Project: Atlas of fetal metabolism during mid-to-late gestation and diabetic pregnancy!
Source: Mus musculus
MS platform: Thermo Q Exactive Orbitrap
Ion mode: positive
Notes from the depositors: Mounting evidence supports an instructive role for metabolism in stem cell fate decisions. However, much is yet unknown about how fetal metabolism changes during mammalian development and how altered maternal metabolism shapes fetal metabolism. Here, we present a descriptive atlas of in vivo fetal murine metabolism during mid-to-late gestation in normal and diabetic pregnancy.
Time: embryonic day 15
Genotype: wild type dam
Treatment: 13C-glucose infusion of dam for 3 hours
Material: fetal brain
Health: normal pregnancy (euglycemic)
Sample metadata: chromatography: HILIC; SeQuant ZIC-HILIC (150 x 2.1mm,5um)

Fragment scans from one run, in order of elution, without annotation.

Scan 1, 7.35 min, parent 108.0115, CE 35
#m/z	intensidad
57.035	24
91.288	100
108.012	47

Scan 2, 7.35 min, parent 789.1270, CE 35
#m/z	intensidad
97.029	8
136.062	100
232.082	14
348.070	20
428.036	29

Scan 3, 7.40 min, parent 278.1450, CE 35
#m/z	intensidad
90.055	13
132.077	100

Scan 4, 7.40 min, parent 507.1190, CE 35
#m/z	intensidad
132.066	14
132.077	100
148.004	2

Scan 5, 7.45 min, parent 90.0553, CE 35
#m/z	intensidad
79.047	6
90.055	100

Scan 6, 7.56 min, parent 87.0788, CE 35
#m/z	intensidad
70.029	100
70.037	84

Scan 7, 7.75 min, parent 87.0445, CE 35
#m/z	intensidad
69.034	2
69.053	1
70.037	26
87.045	100

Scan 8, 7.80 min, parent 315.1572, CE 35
#m/z	intensidad
86.097	4
125.000	2
184.073	68
212.095	100

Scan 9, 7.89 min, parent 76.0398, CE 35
#m/z	intensidad
58.066	4
76.040	100

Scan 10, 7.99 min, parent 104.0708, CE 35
#m/z	intensidad
69.034	20
86.061	26
87.023	2
87.045	100
104.071	7

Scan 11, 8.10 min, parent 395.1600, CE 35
#m/z	intensidad
86.097	4
184.073	100

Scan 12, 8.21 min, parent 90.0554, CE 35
#m/z	intensidad
59.073	10
68.983	11
72.081	100
73.075	12
74.891	10
90.055	62

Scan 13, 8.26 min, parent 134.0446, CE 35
#m/z	intensidad
74.024	100
88.040	88
98.061	3
116.034	16
134.045	11

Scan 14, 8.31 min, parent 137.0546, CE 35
#m/z	intensidad
53.951	37
54.495	39
55.168	45
68.884	49
76.031	100
82.511	43
95.202	47

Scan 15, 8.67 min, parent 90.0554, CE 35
#m/z	intensidad
72.081	100
77.917	12
90.056	16

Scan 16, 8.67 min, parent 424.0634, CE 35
#m/z	intensidad
142.026	100

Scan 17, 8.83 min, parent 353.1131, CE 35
#m/z	intensidad
212.095	100

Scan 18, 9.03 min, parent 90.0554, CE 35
#m/z	intensidad
69.699	14
72.081	100
82.204	12
82.845	14
88.348	16
90.056	24

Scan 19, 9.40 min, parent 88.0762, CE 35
#m/z	intensidad
66.658	13
70.809	13
72.082	100
73.066	14
80.671	14

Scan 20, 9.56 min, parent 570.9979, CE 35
#m/z	intensidad
97.029	13
136.062	100
178.072	29
214.072	10
232.083	40
250.093	11
298.896	11
316.907	38
353.984	7
370.038	4
370.919	4
376.907	17
388.050	12
415.941	8
433.950	9
450.006	10
468.016	39
529.971	12

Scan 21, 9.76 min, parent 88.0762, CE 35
#m/z	intensidad
62.019	12
62.701	14
67.273	11
68.226	11
69.729	10
70.066	12
72.081	100

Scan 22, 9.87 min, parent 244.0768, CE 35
#m/z	intensidad
74.950	38
98.985	78
115.981	37
125.108	72
128.071	55
129.046	44
136.039	48
142.033	100
208.795	54

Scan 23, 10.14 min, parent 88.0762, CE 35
#m/z	intensidad
62.706	13
72.081	100
73.051	13

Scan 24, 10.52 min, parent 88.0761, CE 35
#m/z	intensidad
51.517	12
59.300	12
60.897	13
72.081	100

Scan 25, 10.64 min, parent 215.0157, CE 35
#m/z	intensidad
67.078	12
91.096	14
102.880	13
125.007	21
215.017	100

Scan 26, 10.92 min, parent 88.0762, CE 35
#m/z	intensidad
60.764	14
72.081	100
81.501	18
82.434	15

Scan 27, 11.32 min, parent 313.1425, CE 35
#m/z	intensidad
91.055	100
91.077	2
149.023	39
193.134	5

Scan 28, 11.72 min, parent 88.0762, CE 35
#m/z	intensidad
61.712	15
64.285	18
70.120	18
72.081	100
73.085	41

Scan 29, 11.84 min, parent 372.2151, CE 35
#m/z	intensidad
212.095	100

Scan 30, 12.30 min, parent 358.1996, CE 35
#m/z	intensidad
212.095	100
